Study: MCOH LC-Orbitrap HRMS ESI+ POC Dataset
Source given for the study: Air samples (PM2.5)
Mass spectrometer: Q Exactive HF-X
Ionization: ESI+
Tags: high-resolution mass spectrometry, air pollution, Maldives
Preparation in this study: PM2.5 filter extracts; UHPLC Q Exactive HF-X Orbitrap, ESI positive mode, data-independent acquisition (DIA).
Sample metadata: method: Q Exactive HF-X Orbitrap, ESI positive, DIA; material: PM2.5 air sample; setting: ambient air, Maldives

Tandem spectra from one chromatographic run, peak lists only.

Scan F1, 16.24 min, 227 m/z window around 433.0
55.055 100
57.070 23
67.054 25
69.070 20
71.086 10
79.059 16
81.077 29
82.073 9
83.057 11
83.093 34
85.108 7
91.060 18
93.074 11
95.054 6
95.090 24
97.105 10
98.988 31
100.079 8
100.116 67
105.071 10
107.051 16
107.087 7
109.101 13
111.044 14
111.117 6
119.086 7
121.101 7
123.117 8
135.117 6
149.060 8
167.071 5
182.154 14
210.149 17
227.176 8
318.279 9
343.307 8

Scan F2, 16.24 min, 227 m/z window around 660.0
55.055 31
57.070 37
59.049 19
59.061 7
67.054 20
69.070 24
70.065 31
71.086 22
73.047 8
79.059 9
81.077 27
83.093 29
85.108 15
89.066 7
91.060 29
93.074 12
95.090 26
97.105 10
100.116 100
107.051 11
107.087 9
109.101 14
111.044 13
115.087 14
121.101 9
128.071 12
139.087 8
182.154 48
199.206 9
209.165 20
210.149 34
558.437 7
575.504 21
576.507 8
651.568 21
652.571 9

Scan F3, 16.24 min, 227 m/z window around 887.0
71.086 88
73.029 30
73.047 24
81.077 64
83.093 48
85.108 81
86.103 45
87.050 73
89.066 60
91.060 77
91.063 31
93.074 26
95.090 72
97.068 30
97.105 31
99.084 26
101.062 43
103.078 37
107.087 28
109.101 54
115.076 38
117.091 35
121.101 31
123.092 65
123.117 29
128.954 40
149.071 59
164.921 30
167.056 27
167.082 25
184.074 100
237.080 30
792.585 47
793.589 23
836.611 92
837.614 44

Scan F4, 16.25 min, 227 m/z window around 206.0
51.023 5
53.039 7
55.018 4
55.055 27
57.070 9
59.049 6
62.982 9
65.039 7
67.054 9
69.070 7
71.049 4
71.086 3
77.041 4
78.999 24
79.059 9
81.077 9
83.093 15
91.060 11
93.074 6
95.054 11
95.090 8
97.105 4
98.988 13
100.079 3
100.116 100
101.118 6
105.071 4
107.051 14
107.087 5
109.101 5
111.021 4
115.054 3
121.101 4
149.024 6
149.060 4
181.086 4

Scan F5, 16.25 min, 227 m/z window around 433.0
55.055 100
57.070 22
67.054 23
69.070 17
71.086 9
73.047 5
79.059 14
81.077 25
82.073 9
83.057 10
83.093 32
85.108 5
91.060 16
93.074 11
95.054 5
95.090 22
97.105 9
98.988 28
100.079 8
100.116 67
105.071 9
107.051 15
107.087 5
109.101 12
111.044 12
111.117 5
119.086 5
121.101 6
123.117 6
135.117 5
149.060 7
182.154 12
210.149 15
227.176 7
318.280 8
343.307 7

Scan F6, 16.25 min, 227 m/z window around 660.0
55.055 28
57.070 38
59.049 17
67.054 19
69.070 26
70.065 31
71.086 21
73.047 11
79.059 8
81.077 26
83.093 30
85.108 13
89.066 7
91.060 31
93.074 12
95.090 25
97.105 10
100.116 100
107.051 8
107.087 9
109.101 14
111.044 13
115.087 14
121.101 8
128.071 13
139.087 7
182.154 51
199.206 9
209.165 20
210.149 31
371.102 8
558.437 7
575.504 20
576.507 8
651.568 19
652.571 8

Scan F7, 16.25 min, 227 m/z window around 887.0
71.086 79
73.029 26
81.077 67
83.093 44
85.108 76
86.103 43
87.050 69
89.066 56
91.060 75
91.063 32
93.074 26
95.090 74
97.068 29
97.105 32
99.084 24
101.062 40
103.078 36
107.087 28
109.101 54
115.076 38
117.091 36
121.102 33
123.092 68
123.117 28
128.954 42
135.117 22
149.071 59
164.921 31
167.056 27
167.082 26
184.074 100
237.080 32
792.585 85
793.590 42
836.611 88
837.615 44

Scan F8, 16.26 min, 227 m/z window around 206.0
51.023 4
53.003 4
53.039 6
55.018 4
55.055 26
57.070 10
59.049 8
62.982 9
65.039 7
67.054 9
69.070 9
71.086 5
78.999 26
79.059 10
81.077 9
83.093 13
91.060 10
93.074 6
95.054 14
95.090 9
97.105 4
98.988 13
100.079 4
100.116 100
101.118 6
105.046 4
105.071 4
107.051 14
107.087 4
109.101 5
111.021 4
111.044 4
121.101 4
149.024 6
149.060 4
181.086 4

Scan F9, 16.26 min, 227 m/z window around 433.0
55.055 100
57.070 23
67.054 26
69.070 18
71.086 10
73.047 9
79.059 17
81.077 28
82.073 11
83.057 9
83.093 31
85.108 6
91.060 18
91.063 6
93.074 11
95.054 5
95.090 22
97.105 9
98.988 32
100.079 9
100.116 69
105.071 12
107.051 16
107.087 7
109.101 13
111.044 11
111.117 6
119.086 6
121.101 6
123.117 8
149.060 9
182.154 13
210.149 17
227.176 7
318.279 8
343.307 7

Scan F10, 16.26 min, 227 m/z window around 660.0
55.055 31
57.070 36
59.049 19
67.054 18
69.070 25
70.065 30
71.086 22
73.047 14
79.059 9
81.077 23
83.093 28
85.108 13
91.060 29
91.063 9
93.074 11
95.090 26
97.105 9
100.116 100
107.051 9
107.087 8
109.101 13
111.044 13
115.087 14
121.101 8
128.071 11
139.087 7
182.154 50
199.206 10
209.165 22
210.149 32
371.102 12
558.437 9
575.504 20
576.507 8
651.568 19
652.571 8

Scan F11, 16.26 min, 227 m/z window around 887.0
71.086 82
73.029 28
73.047 23
81.077 66
83.093 45
85.108 76
86.103 48
87.050 66
89.066 54
91.060 74
91.063 31
93.074 26
95.090 72
97.068 30
97.105 32
99.084 25
101.062 41
103.078 35
107.087 28
109.101 52
115.076 36
117.091 33
121.101 31
123.092 69
123.117 27
128.954 39
149.071 60
164.921 30
167.056 25
167.082 23
184.074 100
237.080 29
792.585 84
793.590 40
836.611 48
837.615 23

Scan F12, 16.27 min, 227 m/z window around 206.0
51.023 4
53.039 7
55.018 4
55.055 25
57.070 10
59.049 8
62.982 10
65.039 7
67.054 10
69.070 9
71.049 4
71.086 5
78.999 25
79.059 10
81.077 10
83.093 15
91.060 11
93.074 5
95.054 12
95.090 8
97.068 3
97.105 4
98.988 14
100.116 100
101.118 7
105.046 4
105.071 4
107.050 14
107.087 5
109.101 5
111.021 4
121.101 5
135.117 4
149.024 6
149.060 4
181.086 5
